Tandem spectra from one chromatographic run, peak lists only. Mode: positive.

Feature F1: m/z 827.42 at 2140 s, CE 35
Medium (5 to 20%): 336.35; 548.00; 630.94; 631.89; 669.97; 698.23; 716.11; 733.07; 733.99; 744.11; 745.97; 752.97; 760.87; 774.13; 781.17; 786.35; 791.86; 792.52 | Large (over 20%): 438.35; 455.96; 553.33; 577.29

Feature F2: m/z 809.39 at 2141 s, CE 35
Medium (5 to 20%): 362.45; 363.13; 387.52; 396.32; 413.28; 492.41; 521.14; 552.12; 558.99; 667.37; 681.36; 738.52; 748.39; 757.30; 764.34; 774.37; 792.29 | Large (over 20%): 680.24; 697.54; 780.33; 781.54; 791.22

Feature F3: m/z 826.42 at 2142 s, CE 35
Medium (5 to 20%): 335.27; 397.14; 407.32; 453.25; 555.64; 689.13; 732.42; 752.55; 762.80; 794.38 | Large (over 20%): 391.24; 409.24; 437.30; 455.30; 695.94; 714.97; 733.16; 744.78; 745.59; 773.18; 780.41; 791.04

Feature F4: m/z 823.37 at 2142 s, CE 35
Small (up to 5%): 810.93 | Medium (5 to 20%): 548.29 | Large (over 20%): 553.53

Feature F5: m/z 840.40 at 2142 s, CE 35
Medium (5 to 20%): 395.10; 413.29; 423.13; 433.35; 440.81; 441.43; 451.35; 468.65; 553.49; 554.15; 595.94; 596.69; 701.36; 729.02; 746.90; 776.80; 804.55; 805.16 | Large (over 20%): 469.29; 613.45; 614.46; 822.54

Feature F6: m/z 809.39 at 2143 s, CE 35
Medium (5 to 20%): 379.27; 492.31; 547.93; 567.56; 637.38; 645.35; 646.37; 663.73; 668.36; 670.04; 739.43; 762.55; 765.31 | Large (over 20%): 387.27; 667.56; 680.47; 697.47; 780.41; 781.42; 790.38; 791.39; 792.38

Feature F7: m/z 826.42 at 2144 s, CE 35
Medium (5 to 20%): 453.17; 467.21; 478.50; 573.69; 670.97; 695.86; 733.12; 751.83; 773.18; 790.47 | Large (over 20%): 409.37; 437.27; 455.19; 669.20; 687.31; 715.18; 732.30; 745.33; 752.64; 780.08; 791.22; 808.65

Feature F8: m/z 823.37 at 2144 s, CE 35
Small (up to 5%): 548.74 | Large (over 20%): 553.53

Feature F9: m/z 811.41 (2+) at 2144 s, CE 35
Small (up to 5%): 667.08; 723.72; 737.89; 780.36; 994.44; 995.31; 1065.45; 1166.52; 1221.64; 1223.52 | Medium (5 to 20%): 666.26; 680.97; 722.83; 727.94; 788.46; 793.61; 1066.45; 1164.46; 1165.50; 1222.54 | Large (over 20%): 680.22; 736.89

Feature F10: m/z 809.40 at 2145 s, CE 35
Medium (5 to 20%): 387.14; 393.40; 396.39; 413.38; 465.19; 493.50; 642.41; 664.60; 668.59; 679.05; 681.45; 697.41; 735.05; 773.38 | Large (over 20%): 667.49; 680.27; 774.22; 780.43; 781.40; 790.44; 791.36; 792.52

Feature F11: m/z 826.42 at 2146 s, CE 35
Medium (5 to 20%): 325.42; 390.99; 397.35; 436.83; 548.23; 697.31; 715.68; 752.80; 773.00; 809.24 | Large (over 20%): 409.30; 437.45; 455.26; 669.23; 696.13; 715.02; 733.02; 745.23; 780.53; 785.49; 790.80; 813.00

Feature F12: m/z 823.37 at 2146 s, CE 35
Small (up to 5%): 548.72; 810.88 | Medium (5 to 20%): 547.92 | Large (over 20%): 553.55

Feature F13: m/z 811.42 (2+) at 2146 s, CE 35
Small (up to 5%): 666.88; 682.22; 994.31; 995.28; 1065.50; 1221.66 | Medium (5 to 20%): 666.24; 681.00; 728.05; 793.26; 793.98; 802.01; 1066.50; 1164.48; 1165.43; 1166.61; 1222.49 | Large (over 20%): 680.24; 723.06; 736.74; 737.46; 788.46

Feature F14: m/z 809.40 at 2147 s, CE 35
Medium (5 to 20%): 380.37; 492.24; 549.52; 559.90; 579.29; 583.29; 678.65; 679.85; 681.40; 697.52; 721.78; 726.92; 736.07; 748.38; 771.35; 790.39 | Large (over 20%): 668.01; 680.50; 780.41; 781.35; 791.33; 792.32

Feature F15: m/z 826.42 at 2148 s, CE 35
Medium (5 to 20%): 502.31; 546.39; 667.86; 671.01; 696.24; 736.39; 751.68; 790.38; 809.14 | Large (over 20%): 409.28; 437.28; 455.19; 512.12; 580.21; 714.94; 732.59; 733.20; 745.22; 752.55; 773.00; 780.38; 791.11

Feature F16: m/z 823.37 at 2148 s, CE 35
Small (up to 5%): 502.55; 542.60; 612.52; 740.07; 810.56 | Medium (5 to 20%): 548.82 | Large (over 20%): 553.51

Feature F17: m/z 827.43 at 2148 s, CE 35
Medium (5 to 20%): 472.05; 502.39; 680.40; 688.08; 689.98; 696.28; 697.90; 716.16; 733.83; 745.77; 773.79; 781.43; 792.05; 808.55; 810.45 | Large (over 20%): 437.98; 456.33; 553.52; 577.13; 744.73; 795.19; 809.61

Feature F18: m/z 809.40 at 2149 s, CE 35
Small (up to 5%): 408.31 | Medium (5 to 20%): 396.08; 413.16; 545.21; 611.56; 631.37; 646.01; 678.86; 698.46; 728.27; 762.37; 764.11; 766.46; 773.26; 790.45; 792.42 | Large (over 20%): 667.44; 680.29; 681.39; 780.39; 781.37; 791.44

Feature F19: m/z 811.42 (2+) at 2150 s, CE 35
Small (up to 5%): 308.21; 727.84; 728.57; 737.98; 794.41; 994.35; 995.44; 1065.46; 1067.57; 1221.67 | Medium (5 to 20%): 666.31; 679.81; 722.88; 788.47; 793.68; 1066.51; 1164.52; 1165.53; 1166.50; 1222.64 | Large (over 20%): 680.59; 736.86

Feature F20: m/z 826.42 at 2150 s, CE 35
Medium (5 to 20%): 478.62 | Large (over 20%): 409.35; 437.32; 455.17; 502.46; 532.44; 631.79; 681.80; 686.91; 715.03; 732.30; 733.14; 745.23; 752.57; 780.69; 785.52; 786.54; 789.81; 790.80; 808.72; 810.39; 811.20

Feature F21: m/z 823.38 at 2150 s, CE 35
Small (up to 5%): 547.32; 690.90; 810.67 | Large (over 20%): 553.43

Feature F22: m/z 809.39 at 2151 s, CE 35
Small (up to 5%): 414.45; 663.10 | Medium (5 to 20%): 379.25; 388.72; 437.14; 464.22; 668.49; 697.43; 698.35; 730.69; 735.17; 762.25; 763.48; 765.90; 775.28; 790.40; 792.39 | Large (over 20%): 667.39; 680.31; 780.28; 781.37; 791.33

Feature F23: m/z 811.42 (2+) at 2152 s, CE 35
Small (up to 5%): 308.19; 666.91; 994.43; 995.40; 1065.47; 1166.55; 1221.50 | Medium (5 to 20%): 666.24; 681.03; 722.76; 723.48; 727.95; 788.52; 793.60; 1066.48; 1164.48; 1165.52; 1222.45 | Large (over 20%): 680.21; 736.93

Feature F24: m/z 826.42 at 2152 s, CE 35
Medium (5 to 20%): 409.30; 453.43; 478.40; 696.69; 739.02; 752.37; 808.27 | Large (over 20%): 391.17; 436.88; 437.51; 454.80; 455.45; 502.20; 715.16; 732.91; 742.77; 745.19; 751.40; 780.44; 785.48; 786.73; 791.17

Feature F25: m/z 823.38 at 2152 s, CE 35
Small (up to 5%): 437.65; 549.28; 782.31; 814.12 | Large (over 20%): 553.56

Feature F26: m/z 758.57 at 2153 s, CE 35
Small (up to 5%): 617.33 | Medium (5 to 20%): 280.99; 658.36; 739.94 | Large (over 20%): 440.84; 478.39; 495.89; 502.38; 715.16

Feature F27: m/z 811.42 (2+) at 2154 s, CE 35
Small (up to 5%): 793.19; 994.46; 995.46 | Medium (5 to 20%): 666.15; 666.83; 679.74; 722.73; 723.39; 727.99; 788.25; 788.90; 793.95; 1065.46; 1066.47; 1164.48; 1166.67; 1221.52; 1222.57 | Large (over 20%): 680.46; 736.46; 737.13; 1165.55

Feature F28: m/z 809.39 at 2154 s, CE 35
Medium (5 to 20%): 397.17; 492.16; 552.27; 627.68; 636.44; 646.15; 647.22; 668.17; 680.38; 681.63; 751.67; 763.49; 769.18; 786.90; 791.54; 794.73 | Large (over 20%): 667.45; 697.23; 735.69; 780.40; 781.45; 790.66

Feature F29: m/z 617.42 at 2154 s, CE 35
Small (up to 5%): 207.10; 209.18; 225.22; 233.33; 299.14; 364.21; 377.28; 431.29; 459.40; 507.36; 511.35; 563.31 | Medium (5 to 20%): 221.15; 581.42 | Large (over 20%): 525.35; 599.33

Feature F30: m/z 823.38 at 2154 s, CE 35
Small (up to 5%): 549.19; 554.11; 624.97; 631.91; 764.57; 768.67; 779.12; 785.98; 811.07; 814.89 | Medium (5 to 20%): 808.04 | Large (over 20%): 553.47

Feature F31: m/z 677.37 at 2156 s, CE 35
Medium (5 to 20%): 356.13; 515.13; 547.30; 635.41 | Large (over 20%): 250.37; 465.09; 502.46; 507.32; 530.34; 535.12; 536.31; 563.36; 578.21; 583.29; 594.85; 629.34; 645.25; 659.28

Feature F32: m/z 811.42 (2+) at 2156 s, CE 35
Small (up to 5%): 308.11; 666.93; 723.50; 801.95; 995.37; 1065.43; 1166.53; 1221.54; 1223.54 | Medium (5 to 20%): 666.20; 680.96; 722.72; 727.96; 788.44; 793.64; 1066.57; 1164.46; 1165.50; 1222.52 | Large (over 20%): 680.17; 736.76; 737.46

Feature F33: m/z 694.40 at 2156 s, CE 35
Small (up to 5%): 470.91 | Medium (5 to 20%): 259.27; 316.36; 396.25; 418.50; 422.41; 428.83; 429.52; 434.06; 468.77; 472.06; 513.56; 520.38; 538.43; 555.05; 570.29; 659.31; 674.61 | Large (over 20%): 353.20; 497.28; 596.38; 676.53

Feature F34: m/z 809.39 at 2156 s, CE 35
Medium (5 to 20%): 387.34; 465.29; 492.29; 493.67; 584.10; 647.35; 679.45; 681.33; 698.56; 715.31; 762.72; 766.57; 777.06; 785.11 | Large (over 20%): 379.21; 680.45; 697.35; 780.28; 781.39; 790.66; 791.43; 792.32

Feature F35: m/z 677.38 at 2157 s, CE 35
Medium (5 to 20%): 275.50; 641.41 | Large (over 20%): 193.85; 213.80; 314.83; 385.90; 431.17; 439.14; 486.13; 536.33; 565.82; 572.33; 585.42; 596.29; 642.31; 645.23; 659.50

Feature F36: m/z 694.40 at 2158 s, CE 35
Medium (5 to 20%): 261.39; 269.30; 316.65; 335.01; 340.27; 353.42; 363.49; 405.67; 461.64; 512.75; 516.97; 547.35; 577.44; 647.59; 662.46; 674.56; 676.63 | Large (over 20%): 429.25; 496.94; 514.69; 596.28; 659.24

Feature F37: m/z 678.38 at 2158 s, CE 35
Medium (5 to 20%): 247.17; 396.11; 412.24; 439.30; 497.21; 511.30; 530.31; 538.92; 618.50 | Large (over 20%): 506.80; 508.13; 515.93; 522.96; 537.51; 578.03; 642.55; 643.20; 650.36; 660.41

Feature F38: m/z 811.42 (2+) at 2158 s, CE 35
Small (up to 5%): 667.02; 723.50; 728.08; 737.93; 794.51; 994.66; 995.56; 1065.42; 1221.52 | Medium (5 to 20%): 666.14; 681.01; 722.74; 793.61; 1066.45; 1164.58; 1165.51; 1166.50; 1222.51 | Large (over 20%): 680.23; 736.41; 737.03; 788.54

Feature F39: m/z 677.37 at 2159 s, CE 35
Large (over 20%): 299.36; 358.90; 463.64; 465.37; 514.37; 548.19; 606.22; 634.37; 659.29

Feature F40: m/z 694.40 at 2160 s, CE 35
Small (up to 5%): 515.78; 522.36; 534.82 | Medium (5 to 20%): 341.27; 465.30; 472.06; 478.11; 513.40; 515.08; 565.04; 591.38; 650.56; 659.47 | Large (over 20%): 335.27; 353.38; 429.25; 497.17; 514.41; 553.76; 596.36; 658.77; 676.51

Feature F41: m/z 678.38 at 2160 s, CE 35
Medium (5 to 20%): 516.14; 550.93; 607.28; 632.48; 663.37 | Large (over 20%): 273.69; 401.36; 464.47; 495.13; 549.32; 588.33; 616.56; 642.35; 646.49; 648.10; 652.83; 660.50; 661.26; 669.56

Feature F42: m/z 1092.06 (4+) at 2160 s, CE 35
Medium (5 to 20%): 595.14; 736.63; 781.58; 837.54; 969.61; 993.57; 1073.62 | Large (over 20%): 816.42; 850.31; 917.39; 979.59; 988.61; 1022.29; 1060.19; 1063.86; 1080.16; 1083.01; 1105.03; 1232.07; 1454.91

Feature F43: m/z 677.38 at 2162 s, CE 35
Large (over 20%): 247.88; 335.36; 439.24; 479.23; 505.16; 515.45; 545.12; 574.50; 623.21; 659.12

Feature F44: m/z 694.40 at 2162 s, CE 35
Medium (5 to 20%): 214.43; 261.29; 265.03; 279.21; 289.60; 345.57; 353.44; 404.87; 412.18; 461.33; 558.03; 616.17; 625.29 | Large (over 20%): 497.13; 514.64; 595.61; 596.52; 623.86; 659.06; 673.29; 676.37; 677.16

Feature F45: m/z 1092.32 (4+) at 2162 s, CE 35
Medium (5 to 20%): 323.85; 350.06; 444.97; 767.59; 799.07; 848.38; 963.22; 985.99; 1046.22; 1063.41; 1071.02; 1073.79 | Large (over 20%): 496.37; 1048.42; 1054.12; 1060.29; 1074.55; 1380.27; 1489.79; 1793.77

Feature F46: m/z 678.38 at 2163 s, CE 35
Medium (5 to 20%): 633.95; 660.99 | Large (over 20%): 341.10; 410.97; 416.93; 447.00; 458.01; 537.50; 609.37; 618.72; 653.17

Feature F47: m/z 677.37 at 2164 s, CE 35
Large (over 20%): 195.42; 295.09; 316.39; 420.40; 596.23; 631.47; 632.37; 642.49; 659.43

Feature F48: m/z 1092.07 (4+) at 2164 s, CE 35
Medium (5 to 20%): 1854.58 | Large (over 20%): 360.09; 457.31; 660.23; 843.24; 885.21; 885.85; 985.25; 987.44; 994.72; 1030.54; 1061.39; 1063.68; 1074.30; 1075.81; 1238.29; 1365.79

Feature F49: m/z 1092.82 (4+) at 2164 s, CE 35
Medium (5 to 20%): 478.24; 1011.48; 1048.38; 1060.35; 1105.23; 1106.05; 1143.66; 1221.85; 1223.32; 1253.89; 1314.30; 1325.64; 1353.76; 1357.41; 1412.25; 1467.23; 1658.84 | Large (over 20%): 1022.70; 1059.32; 1192.68; 1363.09; 1393.54

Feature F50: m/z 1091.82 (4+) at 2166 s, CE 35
Medium (5 to 20%): 709.37; 809.20; 871.42; 1000.20; 1207.05; 1254.42; 1392.85 | Large (over 20%): 905.27; 963.88; 1047.35; 1059.04; 1062.54; 1072.15; 1143.56; 1362.44; 1369.53; 1396.80; 1411.34; 1412.63; 1508.23; 1708.21; 1832.06

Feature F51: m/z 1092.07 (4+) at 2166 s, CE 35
Small (up to 5%): 968.09 | Medium (5 to 20%): 373.96; 657.43; 737.31; 827.38; 898.63; 929.12; 1004.47; 1061.27; 1073.68; 1074.32 | Large (over 20%): 843.45; 844.29; 919.39; 978.76; 1068.37; 1075.38; 1333.98; 1357.58; 1387.29

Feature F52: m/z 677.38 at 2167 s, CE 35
Medium (5 to 20%): 341.43; 515.40; 608.27; 613.67; 617.17 | Large (over 20%): 300.47; 353.21; 406.17; 416.59; 506.10; 542.13; 565.01; 644.94; 659.24; 668.12

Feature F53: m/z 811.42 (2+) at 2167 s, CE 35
Small (up to 5%): 439.25; 681.45; 723.57; 727.84; 728.56; 737.98; 802.11; 995.47; 1065.42; 1166.49; 1221.61 | Medium (5 to 20%): 666.29; 679.91; 722.77; 788.50; 793.51; 1066.44; 1164.46; 1165.53; 1222.59 | Large (over 20%): 680.51; 736.90

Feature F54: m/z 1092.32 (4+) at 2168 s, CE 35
Large (over 20%): 712.83; 885.58; 962.73; 1063.73; 1064.42; 1411.15; 1442.02; 1714.07

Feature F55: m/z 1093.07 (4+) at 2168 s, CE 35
Medium (5 to 20%): 977.99; 1011.28; 1022.73; 1060.45; 1106.16; 1224.00; 1280.63; 1308.24; 1329.25; 1336.74; 1357.49; 1394.17; 1609.37 | Large (over 20%): 1049.53; 1059.35; 1143.60; 1192.52; 1222.01; 1314.01; 1363.07; 1393.56; 1412.19

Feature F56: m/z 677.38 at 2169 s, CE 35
Medium (5 to 20%): 329.44; 372.95; 616.12; 617.79; 642.11 | Large (over 20%): 273.00; 275.13; 277.72; 297.52; 317.84; 547.41; 567.50; 577.21; 607.81; 627.32; 641.39; 662.14

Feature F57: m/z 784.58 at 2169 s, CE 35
Medium (5 to 20%): 443.27; 458.67; 487.34; 575.34; 577.17; 609.31; 622.29; 665.28; 674.29; 699.43; 738.09; 766.49 | Large (over 20%): 341.07; 373.58; 502.57; 520.53; 522.39; 596.91; 599.31; 643.63; 721.13; 725.43

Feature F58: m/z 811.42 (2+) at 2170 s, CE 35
Small (up to 5%): 439.16; 667.10; 728.53; 787.94; 995.55; 1221.77; 1223.56 | Medium (5 to 20%): 666.27; 680.93; 723.07; 793.32; 793.92; 1065.60; 1066.53; 1164.49; 1165.48; 1166.45; 1222.62 | Large (over 20%): 680.27; 736.73; 737.45; 788.55

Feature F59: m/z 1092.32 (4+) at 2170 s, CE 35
Medium (5 to 20%): 626.42; 676.27; 930.54; 963.31 | Large (over 20%): 755.35; 921.44; 959.13; 1059.08; 1064.72; 1065.75; 1074.60; 1313.47; 1362.44; 1572.56

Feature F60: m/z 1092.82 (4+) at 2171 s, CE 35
Medium (5 to 20%): 1054.63; 1072.38; 1105.04; 1121.93; 1143.93; 1192.24; 1221.49; 1253.66; 1296.32; 1337.02; 1353.82; 1357.38; 1384.56; 1393.17; 1412.18; 1713.84 | Large (over 20%): 1011.48; 1022.48; 1059.21; 1143.26; 1313.79; 1362.84

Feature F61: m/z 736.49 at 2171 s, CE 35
Large (over 20%): 595.41

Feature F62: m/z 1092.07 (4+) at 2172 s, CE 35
Medium (5 to 20%): 776.14; 791.40; 808.19; 963.15; 978.55; 1073.40 | Large (over 20%): 749.08; 750.04; 766.36; 821.68; 864.39; 1021.70; 1047.66; 1059.16; 1143.10; 1164.42; 1392.90; 1411.63; 1420.65

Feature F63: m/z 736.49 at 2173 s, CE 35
Large (over 20%): 595.37

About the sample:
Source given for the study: Spinacia oleracea
Mass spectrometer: LTQ-FT (Thermo Fisher Scientific)
Sample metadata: organism: Spinacia oleracea; tissue: leaf; cultivar: Kurohaminstarland
Dataset: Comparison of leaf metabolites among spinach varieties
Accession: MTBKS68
